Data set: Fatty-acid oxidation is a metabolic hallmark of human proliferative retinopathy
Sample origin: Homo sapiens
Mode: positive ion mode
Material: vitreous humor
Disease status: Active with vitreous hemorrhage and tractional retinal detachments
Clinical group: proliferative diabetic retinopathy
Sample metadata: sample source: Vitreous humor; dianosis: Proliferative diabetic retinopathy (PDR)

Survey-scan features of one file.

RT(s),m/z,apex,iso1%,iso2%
114,71.049,1.3e5,-,-
114,120.089,1.8e6,-,-
114,274.165,1.0e6,-,-
114,133.064,6.3e5,-,-
114,229.143,4.6e5,-,-
114,272.149,4.5e5,-,-
114,215.128,2.7e5,-,-
114,246.170,2.6e5,-,-
114,306.300,2.2e5,-,-
114,429.227,2.0e5,-,-
114,464.248,1.4e5,-,-
115,289.273,9.1e5,-,-
115,520.508,7.8e5,31,-
115,538.519,3.5e5,-,-
115,368.388,3.0e5,-,-
115,274.128,2.3e5,-,-
115,214.084,1.3e5,-,-
115,484.163,7.1e5,30,29
115,277.107,4.9e5,-,-
115,354.285,2.1e5,-,-
115,176.107,1.6e5,-,-
115,108.058,1.6e5,-,-
115,81.033,1.3e5,-,-
116,133.065,1.4e6,-,-
116,147.065,1.2e6,-,-
116,103.801,9.1e5,-,-
116,239.128,7.5e5,-,-
116,212.020,7.4e5,-,-
116,129.054,7.2e5,-,-
116,218.117,6.2e5,-,-
116,279.122,5.5e5,-,-
116,392.228,4.9e5,-,-
116,416.175,4.7e5,-,-
116,127.039,4.4e5,-,-
116,299.148,4.2e5,-,-
116,201.112,3.0e5,-,-
116,91.054,3.0e5,-,-
116,117.070,3.0e5,-,-
116,414.255,3.0e5,-,-
116,104.052,2.6e5,-,-
116,502.173,2.6e5,-,-
116,446.254,2.5e5,-,-
116,173.096,2.2e5,-,-
116,488.300,2.1e5,-,-
116,85.028,1.9e5,-,-
116,415.437,1.8e5,-,-
116,514.316,1.8e5,-,-
116,414.247,1.6e5,-,-
116,481.216,1.6e5,-,-
116,132.081,1.6e5,-,-
117,275.258,6.3e5,-,-
117,263.128,4.0e5,-,-
117,376.233,2.8e5,-,-
117,145.101,2.8e5,-,-
117,303.304,2.1e5,-,-
117,204.123,2.1e5,-,-
117,217.122,2.0e5,-,-
117,414.983,1.8e5,-,-
117,367.201,1.8e5,-,-
117,357.144,1.7e5,-,-
117,321.315,1.7e6,24,-
117,136.021,7.3e5,-,-
117,84.584,4.9e5,-,-
117,149.132,4.8e5,-,-
117,278.160,4.5e5,-,-
117,261.242,2.9e5,-,-
117,455.165,2.6e5,-,-
117,95.049,2.4e5,-,-
117,339.050,2.3e5,-,-
117,316.175,2.2e5,-,-
117,186.185,2.2e5,-,-
117,375.201,2.0e5,-,-
118,211.169,1.7e6,14,-
118,193.159,1.6e6,16,-
118,227.164,8.8e5,-,-
118,181.158,8.5e5,-,-
118,312.326,7.7e5,31,-
118,254.211,7.0e5,-,-
118,260.149,5.5e5,-,-
118,256.227,5.2e5,-,-
118,339.340,5.0e5,-,-
118,272.222,4.5e5,-,-
118,408.308,3.1e5,-,-
118,665.245,3.0e5,-,-
118,187.096,2.9e5,-,-
118,105.070,2.6e5,-,-
118,190.122,2.6e5,-,-
118,143.070,2.5e5,-,-
118,320.206,2.4e5,-,-
118,240.232,2.3e5,-,-
118,459.248,2.0e5,-,-
118,252.144,1.9e5,-,-
118,370.295,1.6e5,-,-
118,295.154,1.6e5,-,-
118,175.148,1.0e6,18,-
118,163.148,9.7e5,-,-
118,450.269,5.6e5,-,-
118,213.112,5.4e5,-,-
118,243.123,4.8e5,-,-
118,245.175,4.7e5,-,-
118,381.217,3.4e5,-,-
118,242.175,2.8e5,-,-
118,234.133,2.5e5,-,-
118,229.180,2.2e5,-,-
118,131.085,2.1e5,-,-
118,564.498,2.0e5,-,-
118,199.169,1.3e5,-,-
119,494.192,9.4e5,36,-
119,334.310,8.5e5,-,-
119,331.165,7.5e5,-,-
119,247.227,5.2e5,-,-
119,273.133,4.0e5,-,-
119,170.154,3.4e5,-,-
119,211.096,3.1e5,-,-
119,431.384,2.7e5,-,-
119,382.368,2.3e5,-,-
119,315.180,2.2e5,-,-
119,94.065,2.0e5,-,-
119,508.311,1.9e5,-,-
119,277.180,1.4e5,-,-
119,85.076,1.6e6,-,-
119,500.179,3.8e5,-,-
119,332.207,2.7e5,-,-
119,359.206,2.1e5,-,-
120,401.337,9.4e5,28,-
120,211.133,9.0e5,-,-
120,279.019,8.0e5,-,-
120,355.295,2.8e5,-,-
120,306.155,2.4e5,-,-
120,338.117,2.2e5,-,-
120,655.239,2.1e5,-,-
120,192.138,1.6e6,-,-
120,399.321,1.3e6,29,-
120,336.201,9.5e5,-,-
120,524.239,7.9e5,25,-
120,292.175,2.7e5,-,-
120,271.108,2.5e5,-,-
120,315.144,1.5e5,-,-
120,141.054,1.3e5,-,-
121,325.118,1.6e6,20,-
121,256.118,1.2e6,-,-
121,224.092,1.2e6,-,-
121,633.255,5.0e5,36,-
121,297.133,3.4e5,-,-
121,319.299,3.4e5,-,-
121,333.300,2.5e5,-,-
121,376.318,2.4e5,-,-
121,493.105,2.1e5,-,-
121,390.313,2.0e5,-,-
121,429.300,2.0e5,-,-
121,613.230,1.9e5,-,-
121,363.118,1.8e5,-,-
121,182.962,1.7e5,-,-
121,633.211,1.6e5,-,-
121,538.218,1.5e5,-,-
121,364.233,1.5e5,-,-
121,205.086,1.4e5,-,-
121,213.146,1.5e6,10,-
121,595.255,1.5e6,36,-
121,212.201,1.3e6,-,-
121,583.756,1.2e6,-,-
121,492.213,8.3e5,30,-
121,97.101,8.1e5,-,-
121,395.363,7.7e5,-,-
121,582.245,7.4e5,-,-
121,347.123,6.1e5,-,-
121,80.049,5.4e5,-,-
121,348.201,5.0e5,-,-
121,448.186,4.9e5,-,-
121,359.160,4.6e5,-,-
121,384.129,4.2e5,-,-
121,101.096,3.9e5,-,-
121,208.191,3.3e5,-,-
121,327.134,3.2e5,-,-
121,598.241,3.1e5,-,-
121,343.128,3.1e5,-,-
121,649.250,2.8e5,-,-
121,82.065,2.7e5,-,-
121,352.102,2.2e5,-,-
121,673.250,2.1e5,-,-
121,689.281,1.6e5,-,-
122,286.144,1.5e6,-,-
122,287.139,7.5e5,-,-
122,149.060,6.9e5,-,-
122,448.233,6.9e5,-,-
122,627.245,6.8e5,37,-
122,400.077,6.4e5,-,-
122,118.086,5.7e5,-,-
122,403.150,4.7e5,-,-
122,548.179,4.6e5,-,-
122,508.436,3.9e5,-,-
122,629.260,3.8e5,-,-
122,597.234,3.6e5,-,-
122,645.255,2.8e5,-,-
122,643.240,2.7e5,-,-
122,524.202,2.3e5,-,-
122,331.175,2.3e5,-,-
122,301.164,1.8e5,-,-
122,329.113,1.6e5,-,-
122,225.196,1.3e6,-,-
122,371.123,1.2e6,-,-
122,330.157,1.2e6,-,-
122,581.239,1.1e6,-,-
122,171.101,9.5e5,-,-
122,228.232,8.0e5,-,-
122,152.107,6.6e5,-,-
122,319.284,6.0e5,-,-
122,255.122,5.8e5,-,-
122,494.228,5.6e5,-,-
122,151.096,2.6e5,-,-
122,433.194,2.2e5,-,-
123,125.096,1.6e6,-,-
123,227.128,1.2e6,-,-
123,464.218,8.1e5,-,-
123,326.305,7.5e5,-,-
123,304.175,6.9e5,-,-
123,282.206,5.6e5,-,-
123,283.154,5.3e5,-,-
123,308.294,3.9e5,-,-
123,235.133,2.9e5,-,-
123,291.253,2.5e5,-,-
123,183.101,1.7e6,13,-
123,389.170,1.5e6,-,-
123,611.250,1.5e6,34,-
123,613.266,1.4e6,29,-
123,142.123,1.4e6,-,-
123,200.201,1.4e6,-,-
123,141.091,1.3e6,-,-
123,166.086,1.2e6,-,-
123,109.065,1.2e6,-,-
123,167.107,1.1e6,-,-
123,350.305,9.9e5,-,-
123,101.060,8.6e5,-,-
123,267.159,8.3e5,-,-
123,173.132,6.7e5,-,-
123,345.274,6.4e5,-,-
123,195.101,5.5e5,-,-
123,287.149,5.0e5,-,-
123,370.331,4.6e5,-,-
123,237.148,4.2e5,-,-
123,512.202,4.2e5,-,-
123,539.111,4.0e5,-,-
123,368.316,3.8e5,-,-
123,199.096,3.7e5,-,-
123,153.054,3.7e5,-,-
123,93.070,3.6e5,-,-
123,510.187,3.4e5,-,-
123,312.253,3.3e5,-,-
123,647.271,3.2e5,-,-
123,233.153,3.2e5,-,-
123,137.060,3.1e5,-,-
123,323.185,3.0e5,-,-
123,205.122,2.9e5,-,-
123,249.148,2.9e5,-,-
123,143.107,2.6e5,-,-
123,219.138,2.1e5,-,-
123,157.122,1.8e5,-,-
124,111.080,1.8e6,-,-
124,208.169,1.8e6,-,-
124,110.060,1.7e6,-,-
124,115.075,1.7e6,-,-
124,347.160,1.6e6,20,-
124,482.228,1.6e6,27,-
124,296.258,1.5e6,-,-
124,139.075,1.5e6,-,-
124,183.078,1.4e6,-,-
124,673.286,1.3e6,40,-
124,294.243,1.3e6,-,-
124,526.431,1.3e6,27,-
124,372.347,1.3e6,-,-
124,139.112,1.1e6,-,-
124,343.259,1.1e6,-,-
124,482.405,1.1e6,-,-
124,570.457,1.1e6,-,-
124,381.311,1.1e6,-,-
124,272.222,1.1e6,-,-
124,179.106,1.1e6,-,-
124,181.026,1.1e6,-,-
124,496.208,1.1e6,31,-
124,283.144,1.0e6,-,-
124,345.144,1.0e6,-,-
124,528.234,1.0e6,43,-
124,437.373,1.0e6,-,-
124,415.316,9.9e5,-,-
124,317.113,9.6e5,-,-
124,81.070,9.6e5,-,-
124,450.202,9.5e5,-,-
124,615.244,9.4e5,28,-
124,229.180,9.3e5,-,-
124,319.129,9.3e5,-,-
124,165.091,9.2e5,-,-
124,197.153,9.2e5,-,-
124,468.213,9.1e5,-,-
124,179.143,9.1e5,-,-
124,135.117,9.1e5,-,-
124,133.101,9.1e5,-,-
124,147.117,9.0e5,-,-
124,331.129,9.0e5,-,-
124,154.122,8.9e5,-,-
124,268.227,8.9e5,-,-
124,178.086,8.4e5,-,-
124,510.223,8.4e5,34,-
124,343.165,8.3e5,-,-
124,418.176,8.2e5,-,-
124,232.190,8.2e5,-,-
124,149.132,8.1e5,-,-
124,107.070,8.0e5,-,-
124,125.060,8.0e5,-,-
124,251.146,8.0e5,-,-
124,258.206,8.0e5,-,-
124,181.122,7.5e5,-,-
124,540.446,7.4e5,-,-
124,209.117,7.4e5,-,-
124,161.132,7.4e5,-,-
124,182.081,7.3e5,-,-
124,240.196,7.1e5,-,-
124,285.123,7.1e5,-,-
124,464.181,7.0e5,-,-
124,263.237,7.0e5,-,-
124,169.122,6.9e5,-,-
124,183.138,6.9e5,-,-
124,151.148,6.9e5,-,-
124,151.112,6.9e5,-,-
124,205.043,6.8e5,-,-
124,514.218,6.7e5,-,-
124,163.148,6.6e5,-,-
124,471.379,6.5e5,-,-
124,391.150,6.5e5,-,-
124,480.212,6.5e5,-,-
124,197.117,6.4e5,-,-
124,584.473,6.3e5,-,-
124,373.139,6.3e5,-,-
124,227.164,6.3e5,-,-
124,438.378,6.2e5,-,-
124,180.102,6.1e5,-,-
124,85.065,6.0e5,-,-
124,363.216,6.0e5,-,-
124,89.060,5.9e5,-,-
124,129.091,5.8e5,-,-
124,310.237,5.8e5,-,-
124,313.118,5.7e5,-,-
124,180.174,5.6e5,-,-
124,177.127,5.6e5,-,-
124,424.363,5.5e5,-,-
124,185.117,5.5e5,-,-
124,313.154,5.5e5,-,-
124,154.086,5.4e5,-,-
124,242.175,5.4e5,-,-
124,149.096,5.3e5,-,-
124,436.186,5.3e5,-,-
124,468.389,5.3e5,-,-
124,300.290,5.3e5,-,-
124,269.138,5.1e5,-,-
124,251.128,5.1e5,-,-
124,223.133,5.0e5,-,-
124,365.134,5.0e5,-,-
124,614.483,5.0e5,-,-
124,151.075,4.9e5,-,-
124,482.192,4.9e5,-,-
124,207.138,4.9e5,-,-
124,181.158,4.9e5,-,-
124,239.200,4.9e5,-,-
124,475.171,4.7e5,-,-
124,276.232,4.7e5,-,-
124,283.108,4.7e5,-,-
124,253.143,4.7e5,-,-
124,317.149,4.6e5,-,-
124,297.123,4.5e5,-,-
124,259.201,4.5e5,-,-
124,83.085,4.5e5,-,-
124,184.169,4.4e5,-,-
124,377.134,4.4e5,-,-
124,127.112,4.4e5,-,-
124,480.176,4.3e5,-,-
124,266.211,4.3e5,-,-
124,496.420,4.3e5,-,-
124,163.112,4.3e5,-,-
124,526.218,4.3e5,-,-
124,210.149,4.3e5,-,-
124,210.112,4.2e5,-,-
124,182.154,4.1e5,-,-
124,397.310,4.1e5,-,-
124,278.248,4.1e5,-,-
124,245.175,4.0e5,-,-
124,508.208,4.0e5,-,-
124,137.132,4.0e5,-,-
124,377.170,3.9e5,-,-
124,349.139,3.9e5,-,-
124,221.190,3.9e5,-,-
124,303.134,3.9e5,-,-
124,292.227,3.8e5,-,-
124,185.081,3.8e5,-,-
124,131.070,3.8e5,-,-
124,366.300,3.5e5,-,-
124,328.321,3.5e5,-,-
124,462.202,3.5e5,-,-
124,265.143,3.4e5,-,-
124,203.179,3.3e5,-,-
124,165.164,3.2e5,-,-
124,233.190,3.2e5,-,-
